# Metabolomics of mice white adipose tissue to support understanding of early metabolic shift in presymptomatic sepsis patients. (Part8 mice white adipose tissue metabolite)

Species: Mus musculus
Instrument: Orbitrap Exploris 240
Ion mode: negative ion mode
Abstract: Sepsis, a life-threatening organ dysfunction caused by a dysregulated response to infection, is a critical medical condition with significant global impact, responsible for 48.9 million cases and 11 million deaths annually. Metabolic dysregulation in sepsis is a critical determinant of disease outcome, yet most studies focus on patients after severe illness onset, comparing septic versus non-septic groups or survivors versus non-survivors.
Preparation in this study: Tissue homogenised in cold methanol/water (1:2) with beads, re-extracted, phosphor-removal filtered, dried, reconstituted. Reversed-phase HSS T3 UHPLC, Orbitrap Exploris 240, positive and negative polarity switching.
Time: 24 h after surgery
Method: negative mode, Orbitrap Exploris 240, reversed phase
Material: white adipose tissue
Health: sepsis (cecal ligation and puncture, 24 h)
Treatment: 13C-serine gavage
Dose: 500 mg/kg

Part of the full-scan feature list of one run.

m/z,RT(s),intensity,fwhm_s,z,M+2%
306.859,704,3.5e4,9,-,-
355.849,704,3.2e4,11,-,-
131.944,704,3.1e4,4,-,-
404.954,704,2.9e4,7,-,-
197.939,704,2.8e4,8,-,-
290.890,705,3.9e4,5,-,-
176.949,705,3.6e4,88,-,-
617.767,705,3.5e4,24,-,-
452.923,705,3.5e4,30,-,-
680.058,706,1.5e5,5,1,31
212.921,706,5.1e4,10,-,-
206.855,706,4.8e4,52,-,-
171.947,706,3.7e4,15,-,-
159.008,706,3.1e4,5,-,-
670.029,706,7.6e4,5,1,56
235.858,706,6.4e4,59,-,-
241.914,706,5.2e4,7,-,-
127.942,706,4.9e4,76,-,-
114.949,706,3.8e4,12,-,-
174.952,706,3.7e4,76,-,-
464.164,706,3.6e4,12,-,-
778.711,706,3.6e4,9,-,-
136.906,706,3.6e4,205,-,-
218.952,706,3.4e4,14,-,-
199.851,706,3.0e4,11,-,-
130.984,706,2.8e4,5,-,-
219.951,707,8.8e4,4,-,-
308.864,707,5.2e4,14,-,-
186.934,707,3.7e4,17,-,-
437.814,707,3.1e4,12,-,-
426.103,707,3.0e4,12,-,-
285.853,707,3.0e4,3,-,-
493.855,707,2.9e4,3,-,-
132.923,708,3.9e4,94,-,-
451.808,708,3.6e4,13,-,-
324.908,708,3.2e4,14,-,-
166.994,708,2.9e4,9,-,-
147.942,708,3.7e4,9,-,-
407.879,708,3.2e4,7,-,-
527.808,708,3.2e4,14,-,-
710.723,708,3.0e4,5,-,-
219.951,709,1.4e5,7,-,-
102.934,709,8.7e4,4,-,-
744.784,709,3.3e4,15,-,-
657.718,709,3.1e4,12,-,-
793.691,710,4.6e4,51,-,-
276.896,710,3.6e4,22,-,-
154.974,710,3.2e4,5,-,-
522.776,710,3.0e4,9,-,-
306.859,711,3.2e4,9,-,-
208.977,711,2.9e4,20,-,-
667.704,711,2.9e4,4,-,-
102.934,711,7.4e4,3,-,-
557.871,711,4.2e4,55,-,-
166.921,711,3.1e4,7,-,-
553.875,711,3.0e4,16,-,-
321.872,712,3.8e4,13,-,-
860.677,713,3.3e4,5,-,-
350.858,713,2.9e4,15,-,-
556.720,713,4.0e4,47,-,-
365.884,713,3.7e4,20,-,-
357.922,713,3.6e4,12,-,-
550.799,713,3.5e4,3,-,-
414.851,713,3.3e4,12,-,-
488.779,713,2.9e4,4,-,-
582.881,714,3.8e4,9,-,-
535.807,714,3.5e4,21,-,-
367.877,714,3.3e4,8,-,-
251.914,714,3.2e4,11,-,-
101.981,715,4.0e4,31,-,-
330.899,715,3.4e4,17,-,-
117.000,715,3.2e4,33,-,-
221.842,715,3.0e4,5,-,-
131.944,715,2.8e4,17,-,-
223.902,715,1.5e5,24,-,-
412.192,715,9.4e4,5,-,-
102.934,715,8.9e4,10,-,-
241.914,715,7.2e4,3,-,-
147.947,715,5.5e4,25,-,-
124.891,715,5.1e4,51,-,-
312.837,715,4.6e4,3,-,-
290.890,715,4.1e4,26,-,-
515.823,715,4.1e4,6,-,-
174.926,715,3.9e4,11,-,-
216.871,715,3.7e4,16,-,-
199.894,715,2.9e4,8,-,-
556.817,716,5.4e4,47,-,-
203.074,716,3.4e4,29,-,-
403.849,716,3.1e4,20,-,-
209.919,717,6.0e4,7,-,-
349.867,717,5.8e4,15,-,-
251.938,717,4.8e4,94,-,-
344.864,717,3.1e4,5,-,-
224.909,718,3.7e4,18,-,-
538.801,718,3.6e4,25,-,-
162.934,718,3.6e4,12,-,-
669.750,718,3.6e4,24,-,-
579.811,718,3.4e4,7,-,-
342.825,718,3.2e4,17,-,-
236.920,718,3.0e4,45,-,-
219.950,719,1.1e5,14,-,-
178.904,719,3.9e4,9,-,-
355.849,719,3.1e4,7,-,-
112.988,719,5.3e4,5,-,-
157.863,719,3.9e4,26,-,-
248.922,719,3.4e4,36,-,-
748.724,720,3.5e4,16,-,-
539.825,720,2.9e4,18,-,-
426.103,720,2.8e4,10,-,-
462.878,721,7.6e4,109,-,-
518.831,721,5.1e4,16,-,-
218.952,721,3.8e4,54,-,-
266.897,721,3.5e4,9,-,-
335.881,721,3.2e4,15,-,-
324.908,721,4.5e4,12,-,-
363.882,721,3.8e4,7,-,-
241.914,721,3.5e4,3,-,-
246.908,721,3.5e4,7,-,-
220.945,721,3.2e4,11,-,-
308.864,722,4.1e4,5,-,-
319.890,722,3.3e4,13,-,-
181.907,723,4.5e4,47,-,-
372.901,723,4.4e4,51,-,-
624.707,723,4.4e4,30,-,-
356.130,723,4.1e4,3,-,-
452.923,723,3.5e4,14,-,-
86.947,723,3.0e4,6,-,-
314.848,723,2.9e4,4,-,-
178.961,724,3.8e4,29,-,-
204.974,724,3.7e4,34,-,-
101.981,724,3.3e4,5,-,-
398.887,725,3.7e4,20,-,-
464.164,725,3.3e4,12,-,-
756.740,725,3.2e4,5,-,-
149.004,726,4.2e4,98,-,-
183.856,727,1.1e5,3,-,-
83.931,727,5.8e4,32,-,-
147.947,727,5.4e4,26,-,-
673.742,727,5.1e4,70,-,-
171.947,727,4.3e4,6,-,-
114.949,727,4.0e4,4,-,-
285.853,727,3.9e4,32,-,-
306.908,727,3.3e4,6,-,-
260.902,727,3.1e4,18,-,-
261.881,727,2.8e4,11,-,-
219.951,727,1.0e5,12,-,-
496.790,727,4.5e4,84,-,-
104.929,727,4.4e4,49,-,-
340.203,727,3.9e4,14,-,-
766.695,727,3.4e4,9,-,-
426.104,727,3.3e4,5,-,-
333.865,727,3.0e4,11,-,-
179.903,727,2.9e4,5,-,-
610.810,728,4.9e4,101,-,-
130.984,728,4.0e4,25,-,-
667.704,728,3.3e4,5,-,-
128.871,728,3.1e4,9,-,-
262.888,728,2.9e4,4,-,-
102.934,729,7.6e4,7,-,-
464.803,729,3.8e4,20,-,-
251.915,729,3.4e4,15,-,-
394.818,729,3.2e4,11,-,-
209.919,729,4.6e4,12,-,-
517.779,729,3.4e4,27,-,-
325.907,730,3.5e4,15,-,-
309.174,730,2.9e4,7,-,-
477.778,731,3.4e4,4,-,-
582.881,731,2.8e4,7,-,-
357.922,731,4.3e4,18,-,-
541.824,731,3.5e4,19,-,-
617.766,731,3.4e4,5,-,-
236.920,731,2.8e4,11,-,-
102.934,732,7.8e4,5,-,-
256.868,732,4.3e4,109,-,-
403.849,732,2.9e4,5,-,-
186.888,733,4.9e4,100,-,-
606.038,733,4.8e4,5,-,-
208.977,733,4.1e4,7,-,-
238.859,733,3.0e4,10,-,-
266.896,734,4.0e4,24,-,-
778.711,734,3.4e4,15,-,-
166.921,734,3.0e4,4,-,-
355.850,734,2.8e4,8,-,-
101.981,735,3.1e4,6,-,-
244.884,735,3.7e4,4,-,-
218.868,735,2.8e4,6,-,-
102.933,736,8.4e4,4,-,-
172.894,736,5.2e4,49,-,-
202.929,736,3.8e4,15,-,-
527.808,736,2.9e4,9,-,-
219.951,737,1.2e5,22,-,-
83.931,737,5.2e4,15,-,-
312.836,737,5.2e4,5,-,-
158.939,737,5.0e4,38,-,-
201.867,737,4.1e4,7,-,-
235.827,737,4.0e4,6,-,-
165.894,737,3.9e4,5,-,-
174.952,737,3.7e4,18,-,-
216.870,737,3.7e4,7,-,-
246.908,737,3.4e4,11,-,-
